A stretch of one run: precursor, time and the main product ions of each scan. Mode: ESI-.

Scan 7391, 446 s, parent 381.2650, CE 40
m/z 96.1092=53 97.0150=48 118.9925=67 146.9617=143 163.1127=75 171.1013=62 174.9574=226 176.9615=284 199.1337=398 201.1148=85 215.0235=377 215.0502=304 290.9905=96 295.1940=157 295.2316=110 300.9721=69 301.0053=142 313.2386=699 320.9998=79 335.2236=174 340.9906=194 360.9947=184 381.2690=1000.

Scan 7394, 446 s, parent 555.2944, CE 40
m/z 83.0491=310 101.8605=281 237.8940=295 268.3295=304 283.2670=282 300.9837=821 337.1996=308 487.3149=1000 495.2987=343 509.2960=367 555.2917=602.

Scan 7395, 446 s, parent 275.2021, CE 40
m/z 92.9953=129 156.9230=121 206.9001=282 214.9943=140 226.9952=215 235.0027=169 254.9900=369 275.2058=1000.

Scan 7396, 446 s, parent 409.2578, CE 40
m/z 57.0338=201 74.9603=154 93.9035=151 102.0807=175 112.9860=160 152.9973=441 154.1806=153 158.9480=193 174.8489=178 229.9876=167 239.2049=265 255.2372=204 281.2511=357 297.2821=432 301.0018=1000 328.9961=185 341.2748=460 368.9882=222 388.9912=289.

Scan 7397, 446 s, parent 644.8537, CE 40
m/z 54.0791=287 98.0378=280 300.9982=1000 338.0984=328 344.7985=312.

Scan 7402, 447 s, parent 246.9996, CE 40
m/z 66.0694=57 110.9746=554 112.9854=69 122.9586=63 130.9931=117 140.9956=133 150.9534=404 173.1154=55 178.9481=556 178.9656=81 178.9923=389 180.9893=74 195.1846=59 198.9823=62 199.0009=259 206.9875=303 207.0088=67 226.9933=487 247.0010=1000.

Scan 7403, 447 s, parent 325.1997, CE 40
m/z 83.0496=180 106.9171=82 140.9963=91 183.0145=251 215.1962=1000 256.9873=107 257.2119=993 263.7408=78 264.9933=315 276.9928=91 285.0007=165 301.0037=267 304.9914=313.

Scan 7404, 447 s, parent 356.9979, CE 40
m/z 84.0831=130 146.9608=198 174.9553=190 214.8988=970 214.9256=1000 240.9929=198 266.9899=297 268.9862=194 276.9908=202 288.9386=311 288.9927=230 290.9935=218 296.9987=292 300.9787=428 316.9879=393 336.9930=300.

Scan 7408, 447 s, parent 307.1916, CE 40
m/z 102.9557=1000 112.9845=134 170.9434=87 215.9595=43 216.0012=41 238.9337=32 266.9909=65 286.9926=34 307.1917=131.

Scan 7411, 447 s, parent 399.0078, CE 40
m/z 50.0229=327 89.9859=370 135.0901=368 194.9248=333 262.9959=404 300.9723=891 301.0121=679 338.9911=1000 358.9956=661 378.9910=508 384.7245=369.

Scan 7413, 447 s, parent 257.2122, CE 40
m/z 81.8724=13 83.0498=40 92.9955=20 170.9890=17 188.9981=27 211.2076=18 216.9924=51 217.0131=18 236.9987=34 257.2122=1000.

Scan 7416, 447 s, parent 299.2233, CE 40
m/z 59.9361=82 94.9246=108 102.9565=105 150.9895=177 166.9932=105 190.9939=175 196.9388=92 202.9928=95 232.9860=122 238.9961=218 253.2188=145 259.0031=218 266.9666=108 278.9907=348 279.0154=112 282.9953=507 299.2227=1000.

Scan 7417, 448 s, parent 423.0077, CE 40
m/z 158.9281=146 190.9898=172 218.9840=359 262.0549=153 294.7516=181 300.9612=298 301.0029=1000 316.9870=198 382.9966=208 402.9955=160.

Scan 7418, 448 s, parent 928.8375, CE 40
m/z 300.9738=1000 301.0124=971 310.1434=536 382.1613=664 554.9271=502 568.3423=544 809.7068=632 868.2630=608.

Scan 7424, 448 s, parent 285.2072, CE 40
m/z 59.0130=60 78.9585=180 79.9568=68 108.0206=40 120.9610=280 148.9567=454 155.1444=51 178.9939=121 215.0854=548 216.9453=106 216.9712=51 216.9889=198 223.2106=46 244.9876=216 256.8672=43 264.9884=306 267.1975=84 268.9483=52 275.0673=42 285.2076=1000.

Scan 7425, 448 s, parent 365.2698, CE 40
m/z 66.8835=53 109.9169=49 116.9859=63 121.8600=55 132.9813=99 160.9751=302 228.9669=128 278.9877=112 296.9977=62 297.1578=61 300.9705=184 301.0125=116 314.9920=65 316.9900=72 324.9919=108 344.9876=61 347.2592=1000 365.2709=658.

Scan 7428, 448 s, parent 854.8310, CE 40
m/z 217.9952=1000 263.8366=151 300.9974=218 324.9035=129 377.1523=158 400.3311=142.

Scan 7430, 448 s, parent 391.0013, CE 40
m/z 57.8963=145 121.8549=181 166.0664=176 183.0048=187 214.7811=802 214.8147=208 216.9900=181 300.9800=285 302.9896=304 304.9908=218 330.9832=238 350.9919=186 370.9961=346 390.9998=1000.

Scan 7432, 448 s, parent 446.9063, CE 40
m/z 112.9844=52 118.9665=32 146.9603=449 174.9554=1000 215.9497=87 225.0108=34 242.9433=464 243.1967=54 310.9316=75 311.1830=45.

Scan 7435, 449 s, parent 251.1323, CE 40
m/z 96.9590=812 112.9845=314 114.9887=253 116.9954=69 117.9837=34 182.9885=75 190.9948=99 202.9940=86 206.1920=43 207.1041=45 211.0016=71 214.2444=86 214.2695=489 230.9897=97 251.1320=1000.

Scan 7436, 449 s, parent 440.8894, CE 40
m/z 101.9424=55 118.9660=108 146.9602=700 157.9617=61 169.1889=57 174.9554=1000 214.8790=700 214.9045=132 259.1993=66 300.9946=212 304.9140=856 323.9295=78 327.1524=196 364.0717=71 373.1609=150 400.9926=87 420.9982=89.

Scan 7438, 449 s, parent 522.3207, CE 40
m/z 78.9585=150 96.0336=54 112.9846=1000 113.9879=331 180.9735=123 183.1384=283 213.7611=435 213.7871=569 248.9637=227 249.9672=253 297.2437=605 300.9767=216 317.9550=129 444.8732=60 522.3204=704.

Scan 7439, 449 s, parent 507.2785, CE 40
m/z 96.9586=411 97.9256=61 98.1267=65 136.9682=64 158.8908=77 162.9413=76 166.9254=118 174.9565=93 216.2435=327 216.2701=339 239.2151=71 279.2354=154 284.9779=186 300.9896=162 467.0033=104 487.0033=76 507.2770=1000.

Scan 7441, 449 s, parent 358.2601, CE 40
m/z 112.9857=218 150.1707=229 215.1392=492 215.1806=1000 215.2230=280 300.9778=402 301.0345=214.

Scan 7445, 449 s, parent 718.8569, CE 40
m/z 70.9345=138 98.1225=167 104.9991=151 176.1110=139 301.0037=1000 709.8748=302.

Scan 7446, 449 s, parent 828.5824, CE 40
m/z 127.1537=106 214.9690=256 214.9938=1000 279.2354=116 281.2521=139 300.9772=217.

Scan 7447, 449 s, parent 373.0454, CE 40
m/z 52.0696=57 118.9659=96 146.9603=496 150.9888=73 167.1884=59 174.9557=698 201.0097=132 208.9785=212 216.2348=125 216.2610=430 225.0073=369 228.9915=82 264.9917=105 284.9991=70 297.1400=130 300.9949=164 304.9138=463 305.1766=64 312.9944=97 325.1351=152 327.1489=1000 332.9963=92 352.9957=78 357.0141=555 358.9985=94 373.0499=205.

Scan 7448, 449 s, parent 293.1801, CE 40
m/z 79.9570=61 89.0174=59 89.0232=441 96.9590=372 109.0662=86 121.1027=114 157.0110=218 157.0883=54 171.1022=255 182.1319=37 183.1021=166 183.1385=1000 209.1561=72 211.1333=234 216.9922=46 217.9995=205 221.1572=38 225.0091=38 233.0055=38 249.1898=35 252.9926=96 265.2197=49 273.0013=105 275.2020=749 293.1800=769.

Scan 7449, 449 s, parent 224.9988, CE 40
m/z 55.9360=49 74.9901=138 89.0232=592 92.9947=54 110.9750=70 128.9958=69 130.9925=59 140.9967=71 150.9887=59 154.9946=69 156.9908=70 157.0128=196 176.9978=142 179.0572=99 204.9923=399 205.0053=68 205.0109=97 208.9760=1000 215.9861=582.

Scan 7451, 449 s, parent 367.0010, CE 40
m/z 61.0389=165 77.8973=160 299.0290=182 299.2255=354 300.9710=334 301.0085=248 307.0098=155 321.3201=286 326.9910=231 346.9954=241 348.2660=210 367.0001=1000.

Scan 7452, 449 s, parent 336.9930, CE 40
m/z 75.9062=229 132.9794=484 200.9682=285 266.9896=345 268.9864=333 269.1860=278 269.2166=835 276.9930=314 297.0008=741 301.0002=313 316.9921=1000.

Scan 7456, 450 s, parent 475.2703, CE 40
m/z 109.9569=31 133.0287=146 135.0452=45 161.0237=1000 266.9287=33 301.0074=89 313.2418=82 415.0027=58 435.0005=48 475.2686=695.

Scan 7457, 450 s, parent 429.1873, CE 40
m/z 89.0242=711 112.9846=1000 157.0107=647 275.2056=137 292.9870=171 293.2166=388 301.0025=509 348.3449=142 361.1992=908 408.9983=227.

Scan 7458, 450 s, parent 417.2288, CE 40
m/z 99.0082=78 123.9471=44 212.9364=71 226.9979=44 290.9897=61 300.9909=191 301.2184=51 356.9900=85 376.9991=56 396.9947=102 407.9041=45 417.2294=1000.

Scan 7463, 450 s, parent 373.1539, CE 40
m/z 110.9758=53 118.9663=54 146.9483=86 146.9602=425 150.9897=74 174.9553=480 181.9210=47 201.0097=71 208.9761=335 214.9615=198 215.0021=98 225.0069=534 228.9921=78 264.9923=50 266.9905=95 282.9980=94 299.1574=63 304.9141=475 305.1782=65 312.9947=105 325.1390=129 327.1493=784 332.9986=73 352.9888=78 357.0139=1000 358.9987=110.

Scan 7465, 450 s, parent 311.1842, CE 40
m/z 85.0647=36 118.9652=88 141.1275=47 146.9603=534 174.9555=1000 197.1905=79 215.1311=35 242.9437=76 243.1965=637 311.1833=243.

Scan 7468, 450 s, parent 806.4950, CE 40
m/z 194.8782=119 215.1554=1000 215.1815=410 278.7283=114 279.2360=175 300.9934=363 369.0535=143 738.5206=150.

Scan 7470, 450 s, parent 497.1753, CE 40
m/z 59.8879=89 61.0692=105 68.9900=77 89.0240=287 112.9846=611 133.0295=144 157.0127=286 161.0233=475 215.0469=1000 272.2335=128 292.9892=143 293.2163=151 301.0108=216 315.1971=108 361.2029=465 435.9968=94.

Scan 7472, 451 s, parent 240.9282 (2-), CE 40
m/z 62.2906=45 62.4159=72 77.3924=51 96.0881=45 104.9528=897 106.3432=47 110.9748=1000 116.9960=53 141.2623=51 154.9930=204 192.9911=78 197.1000=53 200.9984=112 214.3437=664 214.3686=76 220.9826=305 221.0055=138 225.0287=81 267.2709=48 300.9856=208.

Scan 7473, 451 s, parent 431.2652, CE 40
m/z 114.9886=127 130.9840=409 152.9966=142 158.9778=1000 164.9288=145 201.0881=90 226.9660=490 240.9292=94 300.9732=569 301.0160=354 303.8233=112 323.0110=104 350.9918=110 359.1755=108 410.9981=182.

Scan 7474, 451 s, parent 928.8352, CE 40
m/z 94.0376=202 300.9865=1000 301.0455=281 315.1176=196 666.5739=198 708.2778=193 746.9847=215.

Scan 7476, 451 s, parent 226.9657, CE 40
m/z 86.9932=56 102.9877=180 114.9875=119 128.9955=31 130.9826=905 140.9958=50 142.9931=99 158.9778=1000 162.9998=70 178.9921=101 181.0732=30 187.0009=40 206.9893=91 207.0087=37 214.0136=368.

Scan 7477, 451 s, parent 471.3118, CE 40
m/z 68.9045=66 70.0067=79 75.9656=75 109.0659=276 123.0801=79 137.0606=74 151.0768=81 213.8133=1000 213.8389=261 301.0051=262 335.2260=78 370.1229=82 418.2612=77 427.3249=102 471.3113=987.

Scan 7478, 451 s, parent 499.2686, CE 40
m/z 57.0337=85 65.0977=72 78.9582=104 114.9887=97 130.9833=122 152.9964=210 155.1449=72 158.9777=418 225.2226=61 226.9689=268 271.2280=833 301.0048=261 358.2220=60 380.2289=67 499.2667=1000.

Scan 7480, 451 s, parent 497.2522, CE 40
m/z 58.0636=95 89.0241=263 103.9251=87 112.9842=627 133.0306=122 135.0459=135 157.0131=276 161.0239=452 178.0574=105 275.2037=170 292.9887=153 293.1816=112 293.2164=149 301.0064=388 361.2000=573 455.7584=94 456.9983=106 477.0193=131 497.2473=1000.

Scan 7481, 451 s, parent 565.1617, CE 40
m/z 89.0239=219 112.9845=869 157.0130=421 199.7813=107 248.9656=107 300.9915=1000 361.2029=293 374.7478=122.

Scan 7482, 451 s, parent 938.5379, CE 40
m/z 70.4993=132 84.8213=144 89.4345=172 130.6770=152 151.2499=146 215.6340=710 215.6607=1000 300.9821=471 912.2133=182.

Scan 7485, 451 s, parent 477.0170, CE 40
m/z 57.0258=159 70.0967=154 161.0252=411 162.0284=320 213.9296=423 213.9690=1000 214.0095=322 300.9512=177 301.0018=322 457.0117=181.

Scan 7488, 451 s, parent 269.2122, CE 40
m/z 88.0678=29 104.9843=27 108.9914=34 116.9960=43 132.9799=60 154.9937=37 155.1082=54 182.9892=40 188.9978=31 191.0977=26 200.8812=34 209.0035=32 220.9849=38 225.1889=48 228.9891=177 248.9971=141 251.2056=93 269.2125=1000.

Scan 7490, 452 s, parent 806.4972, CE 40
m/z 73.0326=96 216.2519=1000 279.2365=212 301.0101=204.

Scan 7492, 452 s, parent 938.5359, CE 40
m/z 159.0031=118 300.9903=1000 304.7940=121 709.8838=274 857.5979=122.

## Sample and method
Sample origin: Triticum aestivum
Acquired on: Thermo Q Exactive HF-X Orbitrap
Sample: material: grain; strain: Zhengmai 7698; method: negative polarity, C18; extract: 80% methanol; sample source: wheat grains; chromatography: Reversed phase; Thermo Hypersil GOLD C18 (100 x 2.1mm, 1.9um)
Dataset: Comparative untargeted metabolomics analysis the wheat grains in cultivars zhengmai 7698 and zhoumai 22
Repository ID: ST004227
